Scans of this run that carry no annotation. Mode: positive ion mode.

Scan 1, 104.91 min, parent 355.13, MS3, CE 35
strong (>30%): 267.100
medium (5-30%): 284.995 339.238 307.884

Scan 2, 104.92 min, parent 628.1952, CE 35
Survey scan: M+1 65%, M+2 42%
strong (>30%): 370.957 355.124 611.549 610.754 444.998 609.606
medium (5-30%): 222.998 481.511 296.998 578.379 553.596 267.068 493.359 593.159 596.094 526.507 607.878 209.050 341.130 429.223 343.342 546.595

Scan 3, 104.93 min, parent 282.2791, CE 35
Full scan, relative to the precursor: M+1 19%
strong (>30%): 266.305 248.294
weak (<5%): 199.191 164.107

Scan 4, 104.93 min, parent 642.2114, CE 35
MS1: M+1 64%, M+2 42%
strong (>30%): 371.012 444.983
medium (5-30%): 355.144 267.081 592.819 222.967 429.134
weak (<5%): 624.305 423.371

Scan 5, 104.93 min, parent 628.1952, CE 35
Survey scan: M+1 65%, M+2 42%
strong (>30%): 611.222 371.132 610.555 579.509
medium (5-30%): 593.718 612.404 592.549 265.273 393.020 243.066 213.088 338.975 571.226 277.329 586.332 224.804 543.447 416.398 547.008 539.369 533.462 223.071

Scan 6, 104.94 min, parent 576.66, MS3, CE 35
strong (>30%): 560.534 324.383 322.299
medium (5-30%): 561.553 264.499 366.531 342.256 548.091 238.274 323.244 199.393 308.503
weak (<5%): 408.266 307.412 235.395 267.401 279.636 312.316 306.438

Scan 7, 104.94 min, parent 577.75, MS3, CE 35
strong (>30%): 560.477 561.604 312.610
medium (5-30%): 325.497 548.473 572.204

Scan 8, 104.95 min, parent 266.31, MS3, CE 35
strong (>30%): 248.225
medium (5-30%): 150.156 178.056 163.061
weak (<5%): 194.110 135.973 153.968 109.075 123.024

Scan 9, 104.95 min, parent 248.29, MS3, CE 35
strong (>30%): 150.106 178.077 192.255 163.152 136.022 164.124 135.092 121.114 149.062 191.219 177.091
medium (5-30%): 206.119 109.983 122.979 121.989 166.048 152.058 165.063 95.909 94.085 124.062 220.365

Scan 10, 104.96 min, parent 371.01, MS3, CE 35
strong (>30%): 355.159

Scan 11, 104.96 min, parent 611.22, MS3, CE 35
strong (>30%): 561.368 593.745 304.334 507.220 536.415
medium (5-30%): 419.230

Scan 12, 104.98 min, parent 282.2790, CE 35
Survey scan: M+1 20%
strong (>30%): 266.262 248.298 265.194 247.244
medium (5-30%): 149.068
weak (<5%): 164.094 177.135 163.084 170.162 198.241 212.207 184.083 191.221 125.045 151.060 150.094 109.031 166.995 156.101

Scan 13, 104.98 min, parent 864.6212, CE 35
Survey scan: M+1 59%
strong (>30%): 521.393 797.716 715.499 643.429 293.297 505.377 561.451
medium (5-30%): 423.277 815.663 797.081 779.678 814.778 847.230 697.542 743.289 625.529 367.341 846.143 733.385 543.462 699.356 675.472

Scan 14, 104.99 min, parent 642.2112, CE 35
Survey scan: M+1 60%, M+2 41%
strong (>30%): 371.072 355.057 445.081
medium (5-30%): 429.132 223.055 267.148 592.788 281.185 207.032 297.039
weak (<5%): 624.947 611.160

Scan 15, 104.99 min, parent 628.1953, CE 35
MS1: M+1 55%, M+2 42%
strong (>30%): 611.336 610.672 612.324
medium (5-30%): 372.070 579.216 371.152 593.710 561.241 571.690 355.210 445.886 579.997 597.375 539.420 223.934 223.025 592.773 379.274 478.198
weak (<5%): 569.331 457.261 411.252

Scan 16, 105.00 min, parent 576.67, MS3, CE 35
strong (>30%): 324.313 560.633 322.305
medium (5-30%): 561.761 325.186 312.348 296.361 295.329 210.247 264.726 213.448
weak (<5%): 362.392 507.549 366.504 279.412 227.357 406.151 558.585 533.661 293.205

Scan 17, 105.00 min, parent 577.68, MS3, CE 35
strong (>30%): 324.244 560.983 561.901 192.421 325.378
medium (5-30%): 322.219 264.466
weak (<5%): 559.658

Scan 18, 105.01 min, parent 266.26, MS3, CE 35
strong (>30%): 248.194
medium (5-30%): 151.973 192.052 135.860
weak (<5%): 149.120 138.125 94.990 177.252 178.234 83.002

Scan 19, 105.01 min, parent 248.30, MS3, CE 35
strong (>30%): 192.218 178.071 136.089 150.093 121.983 206.108 164.083 179.945 149.080 190.965
medium (5-30%): 120.923 163.033 152.081 134.947 166.111 108.059 151.141 220.055 108.911 95.258 110.026 81.006

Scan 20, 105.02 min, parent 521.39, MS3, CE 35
strong (>30%): 293.311
weak (<5%): 311.025 503.660 177.305

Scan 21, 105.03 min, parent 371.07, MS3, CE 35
strong (>30%): 355.049

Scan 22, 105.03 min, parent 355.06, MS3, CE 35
strong (>30%): 267.153
medium (5-30%): 285.124
weak (<5%): 339.228

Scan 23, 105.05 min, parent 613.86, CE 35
strong (>30%): 521.714

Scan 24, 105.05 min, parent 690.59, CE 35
strong (>30%): 672.261 574.254
medium (5-30%): 318.007 635.146 334.176 230.906 408.367 590.795

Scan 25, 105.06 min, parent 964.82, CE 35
strong (>30%): 763.778 878.386 905.047 935.137
medium (5-30%): 946.289 956.012 936.228 399.041

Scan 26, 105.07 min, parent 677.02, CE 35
strong (>30%): 658.313 606.666 631.144 635.644 614.246 411.212 548.885 640.887 405.104
medium (5-30%): 259.164 199.003 229.848 607.896

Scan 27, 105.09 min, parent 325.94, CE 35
strong (>30%): 269.133 284.755 268.163
weak (<5%): 299.035 307.115

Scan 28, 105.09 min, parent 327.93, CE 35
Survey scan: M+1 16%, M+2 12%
strong (>30%): 286.690
medium (5-30%): 310.312 249.275 304.867 130.973 265.916 232.831 215.023 199.134 221.228 300.222 127.967
weak (<5%): 316.013 182.865 202.093 297.798 239.303 215.992 200.240 250.025

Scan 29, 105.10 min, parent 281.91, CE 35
strong (>30%): 240.887 265.180
medium (5-30%): 247.219

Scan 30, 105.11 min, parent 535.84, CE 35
strong (>30%): 453.892 423.813 494.754 502.994 494.017 311.789 387.052 469.334 513.204 359.272 489.444 477.155
medium (5-30%): 380.189 456.652 283.149 514.716 362.293 461.843 378.111 519.826 505.287 524.694

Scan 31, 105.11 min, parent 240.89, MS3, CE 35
strong (>30%): 212.894 199.776
medium (5-30%): 196.911 217.815 214.861 230.772

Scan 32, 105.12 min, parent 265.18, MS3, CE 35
strong (>30%): 247.260
medium (5-30%): 163.118 177.052 120.998 122.915 166.929 108.922
weak (<5%): 148.979 80.935 151.095

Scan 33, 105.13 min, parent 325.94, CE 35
strong (>30%): 269.131
medium (5-30%): 284.845 268.096 270.148 304.249

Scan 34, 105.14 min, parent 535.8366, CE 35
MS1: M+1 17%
strong (>30%): 424.032 489.816 494.574 378.060 334.011 454.052 512.130 492.008 514.849
medium (5-30%): 508.685 524.656 506.018 521.728 311.854 526.372 388.163 517.581 447.111 523.375 490.512 472.965 518.418

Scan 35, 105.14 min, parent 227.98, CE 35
strong (>30%): 186.860

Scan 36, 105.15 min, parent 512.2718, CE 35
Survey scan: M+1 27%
strong (>30%): 470.463 453.806 483.757 453.187 466.834 482.931 498.176 488.775
medium (5-30%): 491.851 432.162 494.103 495.580 471.102 484.571 503.366 308.939 501.851 413.133 226.964 486.199 471.790 467.877

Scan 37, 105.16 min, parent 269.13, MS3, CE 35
strong (>30%): 213.115
medium (5-30%): 212.091 253.064
weak (<5%): 185.133

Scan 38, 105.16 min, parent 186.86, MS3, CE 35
strong (>30%): 145.806 124.917 114.796 142.831
medium (5-30%): 163.904 96.824

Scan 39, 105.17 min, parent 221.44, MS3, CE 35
strong (>30%): 207.416 216.255
medium (5-30%): 216.923

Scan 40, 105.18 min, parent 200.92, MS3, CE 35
strong (>30%): 154.884 186.627 185.486
medium (5-30%): 172.972 190.621 99.945 182.984 156.989

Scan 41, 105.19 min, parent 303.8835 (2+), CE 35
strong (>30%): 262.849
medium (5-30%): 283.345 280.751 292.230
weak (<5%): 218.856

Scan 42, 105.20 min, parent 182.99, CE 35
strong (>30%): 141.840

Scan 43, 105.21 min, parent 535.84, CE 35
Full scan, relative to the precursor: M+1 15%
strong (>30%): 494.761 423.990 514.790 513.979 517.321 527.428 499.561 489.968 512.615 334.047
medium (5-30%): 312.087 504.240 281.916 506.445 377.856 521.485 518.028 515.433 453.860 509.555 500.227 501.837

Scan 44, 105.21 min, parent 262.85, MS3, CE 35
strong (>30%): 172.792 174.816 218.941 190.840
medium (5-30%): 234.817
weak (<5%): 216.849 236.896

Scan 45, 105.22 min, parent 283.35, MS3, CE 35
strong (>30%): 262.836 271.691

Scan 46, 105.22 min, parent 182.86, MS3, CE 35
strong (>30%): 138.942
medium (5-30%): 138.061
weak (<5%): 155.640

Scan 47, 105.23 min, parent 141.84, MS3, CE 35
strong (>30%): 97.852
weak (<5%): 113.783

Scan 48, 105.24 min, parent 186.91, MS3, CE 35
strong (>30%): 145.851 114.806 124.861 142.807
medium (5-30%): 96.849
weak (<5%): 163.828

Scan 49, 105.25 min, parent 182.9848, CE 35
strong (>30%): 141.923

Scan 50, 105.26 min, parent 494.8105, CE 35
strong (>30%): 453.815
medium (5-30%): 471.492

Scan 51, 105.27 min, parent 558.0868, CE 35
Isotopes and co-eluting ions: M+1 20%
strong (>30%): 439.019 499.060
medium (5-30%): 397.104 396.004
weak (<5%): 498.266 537.018 468.014

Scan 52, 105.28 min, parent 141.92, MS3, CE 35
strong (>30%): 97.881
weak (<5%): 113.948

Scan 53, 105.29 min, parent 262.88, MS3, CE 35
strong (>30%): 174.796 172.900 218.834
medium (5-30%): 190.822
weak (<5%): 216.941

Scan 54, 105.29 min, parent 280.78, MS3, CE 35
strong (>30%): 262.907

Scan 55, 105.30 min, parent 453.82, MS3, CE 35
strong (>30%): 363.866
medium (5-30%): 408.879 379.928
weak (<5%): 381.298 319.797

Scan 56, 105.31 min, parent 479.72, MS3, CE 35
strong (>30%): 389.711 434.898
medium (5-30%): 435.867
weak (<5%): 407.496 464.830

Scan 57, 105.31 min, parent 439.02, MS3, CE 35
strong (>30%): 379.082

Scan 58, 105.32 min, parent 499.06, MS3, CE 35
strong (>30%): 438.992 397.149
medium (5-30%): 468.772

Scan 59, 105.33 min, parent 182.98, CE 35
strong (>30%): 141.850

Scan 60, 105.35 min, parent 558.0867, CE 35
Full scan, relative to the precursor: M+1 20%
strong (>30%): 439.022 498.965
medium (5-30%): 397.126 536.992
weak (<5%): 396.074 468.300

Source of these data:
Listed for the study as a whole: food metagenome, blank sample
Acquired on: LTQ-FT (Thermo Fisher Scientific)
This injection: organism: food metagenome; food: Tofu
Title: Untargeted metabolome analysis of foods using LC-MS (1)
